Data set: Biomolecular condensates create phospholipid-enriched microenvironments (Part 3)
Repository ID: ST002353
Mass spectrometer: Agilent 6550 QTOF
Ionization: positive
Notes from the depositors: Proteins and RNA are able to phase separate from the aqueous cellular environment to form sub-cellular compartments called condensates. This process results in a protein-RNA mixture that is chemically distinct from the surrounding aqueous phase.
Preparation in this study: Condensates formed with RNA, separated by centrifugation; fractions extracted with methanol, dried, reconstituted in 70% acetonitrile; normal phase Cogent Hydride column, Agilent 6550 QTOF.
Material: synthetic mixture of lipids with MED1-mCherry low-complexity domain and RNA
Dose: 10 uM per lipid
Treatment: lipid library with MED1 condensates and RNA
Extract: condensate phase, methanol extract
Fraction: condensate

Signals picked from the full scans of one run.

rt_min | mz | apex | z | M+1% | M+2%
4.62 | 342.215 | 4.4e4 | - | - | -
4.63 | 1036.772 | 5.0e4 | 1 | 59 | -
4.67 | 386.240 | 3.4e4 | - | - | -
4.67 | 527.905 | 1.8e4 | - | - | -
4.70 | 196.064 | 2.4e4 | - | - | -
4.71 | 418.265 | 3.0e4 | - | - | -
4.78 | 460.239 | 4.9e4 | - | - | -
4.78 | 360.224 | 3.1e4 | - | - | -
4.83 | 208.170 | 1.8e4 | - | - | -
4.85 | 404.250 | 3.1e4 | - | - | -
4.86 | 331.054 | 2.0e4 | - | - | -
4.86 | 237.221 | 1.7e4 | - | - | -
4.88 | 1008.741 | 2.8e4 | - | - | -
4.91 | 247.093 | 4.7e4 | - | - | -
4.91 | 206.139 | 2.7e4 | - | - | -
4.91 | 312.202 | 2.2e4 | - | - | -
4.93 | 265.140 | 5.1e4 | - | - | -
5.00 | 172.097 | 5.1e4 | - | - | -
5.00 | 351.227 | 1.8e4 | - | - | -
5.03 | 562.380 | 2.6e4 | - | - | -
5.09 | 139.073 | 5.0e4 | - | - | -
5.09 | 199.131 | 2.9e4 | - | - | -
5.11 | 966.694 | 3.1e4 | - | - | -
5.13 | 504.338 | 3.8e4 | - | - | -
5.21 | 514.323 | 2.6e4 | - | - | -
5.23 | 534.312 | 4.1e4 | - | - | -
5.26 | 549.417 | 5.5e4 | 2 | 69 | -
5.28 | 1080.798 | 6.0e4 | 1 | 60 | -
5.28 | 446.296 | 5.1e4 | - | - | -
5.28 | 340.260 | 3.1e4 | - | - | -
5.29 | 744.554 | 3.8e4 | 1 | 48 | -
5.31 | 432.262 | 2.7e4 | - | - | -
5.38 | 430.266 | 2.3e4 | - | - | -
5.41 | 462.291 | 3.0e4 | - | - | -
5.43 | 690.507 | 5.4e4 | 1 | 44 | -
5.43 | 498.283 | 4.0e4 | - | - | -
5.43 | 688.491 | 1.6e4 | - | - | -
5.49 | 535.401 | 3.2e4 | 2 | 55 | -
5.51 | 1052.766 | 3.2e4 | 1 | 63 | -
5.51 | 448.276 | 2.3e4 | - | - | -
5.62 | 129.066 | 4.6e4 | - | - | -
5.64 | 316.197 | 6.9e4 | - | - | -
5.64 | 606.405 | 2.2e4 | - | - | -
5.64 | 930.191 | 2.0e4 | - | - | -
5.66 | 353.226 | 4.0e4 | - | - | -
5.67 | 295.199 | 3.0e4 | - | - | -
5.67 | 237.221 | 1.7e4 | - | - | -
5.72 | 331.216 | 1.9e4 | - | - | -
5.74 | 548.364 | 2.6e4 | - | - | -
5.76 | 1010.720 | 2.8e4 | - | - | -
5.76 | 514.378 | 2.4e4 | - | - | -
5.82 | 578.339 | 3.3e4 | - | - | -
5.84 | 580.398 | 1.9e4 | - | - | -
5.84 | 237.221 | 1.6e4 | - | - | -
5.87 | 490.323 | 3.7e4 | - | - | -
5.92 | 557.415 | 6.4e4 | 2 | 57 | -
5.92 | 1096.793 | 3.6e4 | 1 | 58 | -
5.99 | 930.191 | 1.6e4 | - | - | -
6.00 | 506.317 | 3.5e4 | - | - | -
6.04 | 504.266 | 5.1e4 | - | - | -
6.04 | 492.302 | 1.8e4 | - | - | -
6.07 | 558.350 | 2.9e4 | - | - | -
6.14 | 536.391 | 3.2e4 | 2 | 64 | -
6.15 | 1168.851 | 6.8e4 | 1 | 64 | 25
6.17 | 1054.746 | 2.2e4 | - | - | -
6.20 | 166.123 | 1.7e4 | - | - | -
6.22 | 194.103 | 5.0e4 | - | - | -
6.22 | 420.333 | 1.8e4 | - | - | -
6.27 | 592.392 | 2.0e4 | - | - | -
6.29 | 237.221 | 1.8e4 | - | - | -
6.30 | 1140.820 | 3.4e4 | 1 | 60 | -
6.35 | 622.365 | 2.8e4 | - | - | -
6.35 | 429.369 | 2.8e4 | - | - | -
6.38 | 534.349 | 3.0e4 | - | - | -
6.40 | 268.133 | 3.3e4 | - | - | -
6.40 | 502.170 | 2.7e4 | - | - | -
6.47 | 550.343 | 3.5e4 | - | - | -
6.48 | 459.280 | 4.3e4 | - | - | -
6.52 | 1212.877 | 4.8e4 | 1 | 68 | -
6.53 | 548.292 | 5.7e4 | - | - | -
6.55 | 558.404 | 3.7e4 | 2 | 59 | -
6.60 | 208.169 | 2.5e4 | - | - | -
6.60 | 237.221 | 1.7e4 | - | - | -
6.63 | 317.056 | 1.9e4 | - | - | -
6.65 | 475.325 | 2.3e4 | - | - | -
6.67 | 602.376 | 3.7e4 | - | - | -
6.67 | 1184.845 | 2.5e4 | - | - | -
6.67 | 921.244 | 2.3e4 | - | - | -
6.70 | 578.374 | 2.0e4 | - | - | -
6.73 | 235.180 | 4.6e4 | - | - | -
6.73 | 173.092 | 1.8e4 | - | - | -
6.75 | 773.587 | 1.9e4 | - | - | -
6.83 | 666.391 | 2.2e4 | - | - | -
6.85 | 1256.903 | 3.9e4 | 1 | 70 | -
6.87 | 578.375 | 2.1e4 | - | - | -
6.90 | 608.429 | 5.6e4 | - | - | -
6.90 | 580.417 | 3.6e4 | 2 | 60 | -
6.90 | 594.369 | 3.1e4 | - | - | -
6.96 | 592.318 | 5.7e4 | - | - | -
6.96 | 525.288 | 5.4e4 | - | - | -
